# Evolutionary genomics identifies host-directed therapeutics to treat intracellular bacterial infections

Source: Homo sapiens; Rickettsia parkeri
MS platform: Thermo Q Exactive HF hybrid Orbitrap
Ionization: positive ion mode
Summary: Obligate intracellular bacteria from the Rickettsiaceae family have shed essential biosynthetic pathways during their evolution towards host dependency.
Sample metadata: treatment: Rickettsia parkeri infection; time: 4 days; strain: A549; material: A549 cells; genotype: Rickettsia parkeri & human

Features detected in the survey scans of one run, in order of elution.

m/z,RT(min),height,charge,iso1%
256.175,1.74,1.1e6,-,-
239.149,1.74,1.0e6,-,-
176.959,1.74,6.2e5,-,-
215.087,1.74,5.0e5,-,-
335.877,1.74,4.9e5,-,-
301.913,1.74,4.9e5,-,-
181.993,1.74,3.4e5,-,-
297.917,1.75,5.4e5,-,-
133.076,1.75,5.2e5,-,-
196.175,1.75,4.4e5,-,-
268.202,1.75,3.4e5,-,-
130.577,1.75,1.3e6,-,-
129.743,1.76,1.1e6,-,-
354.932,1.76,2.9e5,-,-
136.062,1.77,8.7e5,-,-
99.512,1.77,3.9e5,-,-
72.937,1.77,2.3e5,-,-
197.980,1.79,1.7e6,-,-
198.177,1.79,4.1e5,-,-
289.883,1.79,3.4e5,-,-
316.903,1.79,1.6e6,-,-
200.979,1.79,1.0e6,-,-
300.202,1.79,1.0e6,-,-
276.897,1.79,3.6e5,-,-
244.998,1.79,2.7e5,-,-
121.040,1.80,2.8e6,-,-
103.956,1.80,1.2e6,-,-
217.986,1.82,4.0e5,-,-
100.076,1.83,2.8e6,1,9
158.949,1.83,2.1e6,-,-
203.971,1.83,1.5e6,-,-
122.096,1.83,9.8e5,-,-
77.039,1.83,4.8e5,-,-
129.743,1.83,3.9e5,-,-
148.977,1.83,2.8e5,-,-
258.886,1.83,2.6e5,-,-
123.964,1.83,3.1e5,-,-
145.954,1.84,3.3e5,-,-
182.994,1.84,2.7e5,-,-
352.867,1.85,3.5e5,-,-
72.937,1.85,2.7e5,-,-
398.021,1.85,2.7e5,-,-
143.959,1.86,7.2e5,-,-
113.964,1.87,2.5e6,1,3
111.968,1.87,2.4e5,-,-
144.989,1.87,2.3e5,-,-
110.522,1.88,7.0e5,-,-
182.994,1.88,3.0e5,-,-
196.048,1.88,2.8e5,-,-
180.102,1.88,2.7e6,1,11
171.993,1.88,1.4e6,-,-
344.228,1.88,4.9e5,-,-
362.895,1.88,4.2e5,-,-
388.254,1.88,3.9e5,-,-
169.977,1.89,1.5e6,-,-
80.049,1.89,1.4e6,-,-
120.081,1.89,5.4e5,-,-
170.961,1.89,3.0e5,-,-
415.011,1.89,2.9e5,-,-
182.977,1.89,2.9e5,-,-
129.139,1.89,2.9e5,-,-
239.006,1.89,2.3e5,-,-
128.143,1.90,3.9e5,-,-
214.077,1.90,4.6e5,-,-
77.039,1.90,3.1e5,-,-
150.055,1.92,1.5e6,-,-
136.062,1.92,1.2e6,-,-
139.123,1.92,2.3e5,-,-
196.179,1.92,2.3e5,-,-
182.190,1.92,2.8e6,1,12
100.076,1.92,2.7e6,-,-
135.102,1.92,7.4e5,-,-
198.978,1.92,6.1e5,-,-
243.002,1.92,6.0e5,-,-
182.975,1.92,3.4e5,-,-
183.985,1.92,3.4e5,-,-
137.000,1.92,3.3e5,-,-
109.522,1.93,2.6e5,-,-
80.049,1.94,1.4e6,-,-
432.280,1.94,2.3e5,-,-
181.014,1.95,2.8e5,-,-
196.159,1.95,2.5e5,-,-
110.522,1.96,5.5e5,-,-
250.093,1.97,2.8e5,-,-
214.101,1.98,4.7e5,-,-
242.011,1.99,3.9e5,-,-
214.077,2.01,5.5e5,-,-
214.080,2.01,5.0e5,-,-
169.069,2.01,4.1e5,-,-
77.039,2.01,3.0e5,-,-
160.097,2.02,5.1e5,-,-
100.076,2.03,2.6e6,-,-
61.040,2.03,1.4e6,-,-
110.522,2.03,5.4e5,-,-
113.964,2.05,2.4e6,-,-
80.049,2.05,1.5e6,-,-
113.964,2.06,2.2e6,-,-
116.071,2.07,9.0e5,1,7
214.100,2.07,4.8e5,-,-
246.243,2.07,3.9e5,-,-
110.522,2.10,4.6e5,-,-
196.180,2.11,2.5e5,-,-
86.060,2.14,5.6e5,-,-
146.081,2.15,4.1e5,-,-
77.039,2.18,2.9e5,-,-
98.512,2.18,2.7e6,-,-
80.050,2.18,1.4e6,-,-
233.112,2.18,3.3e5,-,-
100.076,2.19,2.6e6,-,-
134.081,2.19,4.9e5,-,-
214.101,2.19,3.8e5,-,-
116.143,2.20,5.2e5,-,-
106.086,2.20,2.5e5,-,-
80.049,2.21,1.6e6,-,-
83.060,2.21,1.2e6,-,-
350.010,2.23,6.5e5,1,14
110.522,2.23,4.5e5,-,-
322.991,2.24,4.5e5,-,-
206.102,2.24,2.5e5,-,-
130.068,2.24,2.4e5,-,-
214.101,2.25,3.5e5,-,-
316.212,2.25,6.1e5,1,19
77.039,2.25,3.5e5,-,-
110.522,2.25,3.3e5,-,-
196.180,2.25,2.9e5,-,-
100.076,2.28,2.6e6,-,-
333.020,2.28,2.4e5,-,-
214.101,2.29,5.1e5,-,-
214.080,2.29,4.9e5,-,-
100.076,2.31,2.8e6,-,-
114.091,2.31,1.2e6,-,-
114.066,2.31,3.8e5,-,-
272.185,2.31,3.2e5,-,-
111.020,2.31,8.3e5,-,-
128.071,2.32,2.8e5,-,-
196.159,2.33,2.5e5,-,-
328.041,2.34,3.9e5,-,-
182.976,2.34,2.6e5,-,-
77.039,2.34,2.4e5,-,-
142.134,2.35,2.7e6,1,8
74.060,2.36,4.1e5,-,-
116.082,2.36,3.7e5,-,-
176.065,2.36,2.4e5,-,-
77.039,2.37,3.1e5,-,-
110.522,2.40,3.3e5,-,-
287.889,2.40,8.7e5,1,11
318.886,2.40,4.3e5,-,-
305.899,2.40,3.5e5,-,-
130.068,2.40,2.7e5,-,-
182.978,2.40,2.3e5,-,-
326.920,2.40,2.3e5,-,-
100.076,2.42,2.8e6,-,-
330.916,2.42,3.0e5,-,-
183.985,2.42,2.7e5,-,-
196.180,2.42,2.5e5,-,-
80.050,2.44,1.2e6,-,-
100.076,2.45,2.6e6,-,-
144.138,2.45,9.9e5,-,-
84.081,2.45,8.9e5,-,-
142.962,2.45,3.2e5,-,-
415.944,2.45,2.3e5,-,-
328.915,2.47,1.6e6,-,-
114.091,2.47,1.2e6,-,-
190.053,2.47,5.6e5,-,-
110.522,2.47,3.2e5,-,-
95.086,2.48,2.5e5,-,-
182.995,2.48,2.4e5,-,-
214.099,2.49,4.4e5,-,-
77.039,2.49,3.1e5,-,-
100.076,2.50,2.5e6,-,-
113.115,2.50,6.0e5,-,-
136.112,2.50,3.8e5,-,-
61.040,2.52,1.6e6,-,-
158.081,2.53,2.7e5,-,-
142.962,2.53,2.6e5,-,-
176.065,2.53,2.3e5,-,-
77.039,2.54,3.0e5,-,-
131.162,2.55,9.8e5,-,-
86.096,2.55,6.4e5,-,-
165.077,2.55,4.1e5,-,-
147.047,2.57,4.6e5,-,-
214.080,2.57,4.2e5,-,-
187.144,2.58,2.8e5,-,-
166.070,2.58,2.4e5,-,-
83.060,2.58,1.3e6,-,-
77.039,2.60,2.7e5,-,-
298.097,2.62,2.7e6,1,12
177.073,2.64,2.8e5,-,-
86.096,2.64,1.1e6,-,-
84.081,2.64,8.4e5,-,-
189.160,2.64,3.7e5,-,-
214.080,2.64,3.3e5,-,-
113.964,2.65,1.5e6,-,-
193.959,2.65,3.6e5,-,-
77.039,2.66,2.9e5,-,-
147.121,2.67,8.8e5,-,-
88.076,2.67,5.9e5,-,-
100.076,2.69,2.6e6,-,-
86.096,2.69,1.1e6,1,8
333.930,2.69,2.4e5,-,-
80.049,2.69,1.5e6,-,-
83.060,2.69,1.3e6,-,-
191.962,2.69,1.2e6,-,-
114.091,2.69,1.1e6,-,-
136.062,2.69,1.0e6,-,-
125.107,2.69,4.7e5,-,-
130.068,2.69,3.5e5,-,-
60.045,2.70,1.2e6,-,-
176.065,2.70,3.9e5,-,-
103.956,2.70,3.7e5,-,-
271.020,2.71,4.6e5,-,-
100.076,2.73,2.7e6,-,-
87.026,2.73,6.1e5,-,-
176.083,2.73,4.5e5,-,-
114.055,2.74,9.8e5,-,-
132.066,2.75,9.3e5,-,-
177.073,2.75,3.3e5,-,-
160.964,2.75,9.0e5,-,-
214.099,2.75,5.2e5,-,-
84.081,2.76,9.1e5,1,11
83.060,2.77,1.4e6,-,-
114.091,2.77,1.1e6,-,-
159.047,2.77,1.0e6,-,-
214.105,2.78,2.4e5,-,-
340.075,2.80,3.8e5,-,-
299.048,2.80,3.3e5,-,-
310.147,2.80,3.1e5,-,-
177.073,2.80,2.8e5,-,-
196.180,2.80,2.6e5,-,-
214.100,2.80,4.9e5,-,-
98.512,2.83,1.3e6,-,-
132.102,2.83,1.2e6,-,-
414.083,2.84,4.4e5,1,19
245.186,2.84,3.7e5,-,-
214.074,2.85,2.4e5,-,-
100.076,2.86,2.7e6,-,-
331.063,2.86,1.1e6,-,-
138.091,2.86,8.7e5,1,10
130.068,2.86,3.2e5,-,-
214.080,2.88,4.8e5,-,-
214.101,2.88,4.8e5,-,-
285.021,2.89,2.4e5,-,-
423.105,2.90,1.0e6,1,21
425.973,2.90,3.5e5,1,24
110.065,2.91,1.8e6,1,8
114.091,2.91,1.1e6,-,-
280.043,2.91,8.7e5,-,-
338.342,2.91,7.6e5,-,-
236.053,2.91,3.3e5,-,-
77.039,2.93,2.5e5,-,-
80.049,2.94,1.5e6,-,-
321.069,2.94,1.2e6,-,-
146.154,2.94,1.1e6,1,11
136.062,2.94,1.1e6,-,-
88.076,2.94,6.8e5,-,-
123.096,2.94,3.3e5,-,-
196.179,2.95,2.5e5,-,-
316.019,2.96,3.4e5,-,-
103.131,2.97,2.1e6,1,3
89.507,2.97,2.9e5,-,-
112.112,2.99,2.4e6,-,-
61.040,2.99,1.7e6,-,-
102.132,2.99,2.6e5,-,-
77.039,3.00,2.9e5,-,-
83.060,3.02,1.7e6,-,-
103.131,3.02,1.5e6,-,-
80.049,3.03,1.5e6,-,-
119.126,3.04,2.3e5,-,-
192.069,3.04,2.4e5,-,-
84.081,3.06,8.3e5,-,-
83.060,3.07,2.7e6,-,-
97.969,3.07,9.2e5,-,-
177.041,3.10,3.8e5,-,-
100.076,3.11,2.8e6,-,-
60.045,3.11,1.1e6,-,-
306.960,3.11,2.4e5,-,-
139.988,3.12,1.1e6,-,-
178.033,3.13,2.5e5,-,-
251.139,3.13,2.7e5,-,-
214.080,3.15,4.5e5,-,-
100.076,3.19,2.6e6,-,-
100.076,3.21,2.7e6,-,-
114.091,3.22,1.1e6,-,-
174.149,3.22,5.1e5,-,-
196.180,3.22,2.8e5,-,-
84.081,3.23,8.2e5,-,-
156.138,3.23,7.1e5,-,-
114.128,3.23,4.7e5,-,-
116.107,3.23,4.6e5,-,-
139.050,3.27,3.1e5,-,-
77.039,3.29,2.8e5,-,-
214.101,3.30,4.7e5,-,-
139.050,3.32,8.2e5,-,-
83.060,3.32,1.3e6,-,-
214.080,3.32,4.5e5,-,-
123.055,3.33,1.4e6,-,-
132.102,3.33,9.2e5,-,-
100.076,3.35,2.6e6,-,-
242.100,3.36,1.5e6,-,-
493.148,3.36,2.9e5,1,18
246.114,3.36,2.8e5,-,-
101.107,3.36,2.4e5,-,-
315.064,3.36,1.0e6,-,-
77.039,3.36,2.6e5,-,-
310.014,3.38,5.3e5,1,15
116.071,3.38,8.5e5,-,-
100.076,3.39,2.7e6,-,-
83.060,3.39,1.4e6,-,-
116.082,3.41,2.6e5,-,-
114.091,3.41,1.1e6,-,-
130.159,3.41,1.1e6,-,-
247.075,3.41,1.1e6,1,17
231.170,3.41,7.3e5,-,-
300.290,3.41,6.9e5,1,21
202.107,3.41,4.8e5,1,16
100.039,3.44,2.4e5,-,-
80.049,3.45,1.5e6,-,-
110.020,3.45,1.5e6,-,-
276.984,3.45,4.3e5,-,-
100.076,3.47,2.6e6,-,-
537.535,3.47,2.8e5,-,-
196.161,3.48,2.7e5,-,-
186.113,3.48,2.6e5,-,-
141.066,3.49,2.4e5,-,-
114.091,3.50,1.1e6,-,-
120.081,3.50,4.4e5,-,-
100.076,3.52,2.8e6,-,-
331.915,3.52,4.8e5,1,10
116.071,3.52,1.2e6,-,-
282.120,3.52,3.1e5,-,-
83.060,3.54,1.4e6,-,-
208.154,3.54,2.8e5,-,-
114.091,3.55,1.2e6,-,-
229.012,3.55,3.7e5,-,-
680.480,3.55,2.3e5,-,-
77.039,3.56,2.9e5,-,-
118.123,3.58,1.7e6,-,-
100.076,3.61,2.6e6,-,-
170.081,3.61,1.8e6,-,-
123.055,3.61,1.8e6,-,-
136.062,3.61,1.3e6,-,-
114.091,3.61,1.1e6,-,-
250.128,3.61,5.7e5,-,-
204.086,3.61,2.9e5,-,-
169.977,3.61,4.7e5,-,-
214.080,3.63,4.2e5,-,-
77.039,3.64,2.7e5,-,-
100.076,3.66,2.6e6,-,-
116.071,3.66,1.1e6,-,-
214.099,3.66,4.7e5,-,-
114.091,3.67,1.1e6,-,-
83.060,3.68,1.2e6,-,-
100.076,3.68,2.7e6,-,-
196.159,3.68,2.9e5,-,-
196.161,3.68,2.8e5,-,-
132.102,3.69,6.6e5,-,-
219.080,3.70,5.8e5,1,12
77.039,3.72,2.9e5,-,-
144.065,3.73,5.9e5,-,-
86.096,3.74,1.7e6,1,6
83.060,3.74,1.2e6,-,-
235.055,3.74,3.4e5,-,-
213.979,3.77,1.1e6,1,9
83.060,3.79,1.2e6,-,-
114.091,3.79,1.2e6,-,-
234.062,3.79,5.8e5,-,-
158.081,3.79,4.6e5,-,-
123.092,3.79,3.7e5,-,-
214.101,3.80,4.9e5,-,-
214.105,3.81,2.6e5,-,-
231.990,3.81,2.4e5,-,-
255.006,3.82,2.0e6,1,9
86.096,3.82,1.6e6,-,-
80.049,3.82,1.5e6,-,-
84.081,3.82,8.6e5,-,-
204.098,3.82,3.8e5,-,-
116.071,3.85,1.1e6,-,-
162.076,3.85,9.5e5,1,9
124.039,3.86,2.0e6,1,7
60.045,3.88,1.1e6,1,4
88.076,3.88,7.5e5,-,-
132.102,3.88,7.2e5,-,-
228.196,3.88,4.9e5,-,-
136.076,3.88,3.0e5,-,-
232.210,3.88,2.7e5,-,-
199.181,3.88,2.7e5,-,-
130.086,3.89,6.5e5,-,-
141.959,3.94,2.7e6,-,-
214.080,3.94,4.7e5,-,-
83.060,3.96,1.2e6,-,-
114.091,3.97,1.1e6,-,-
237.123,3.97,2.8e5,-,-
196.180,3.97,2.7e5,-,-
194.154,3.98,2.5e6,-,-
116.071,3.98,1.1e6,1,7
211.133,3.98,5.6e5,-,-
141.959,3.99,2.8e6,-,-
100.076,3.99,2.8e6,-,-
83.060,3.99,1.2e6,-,-
402.212,4.03,7.5e5,1,25
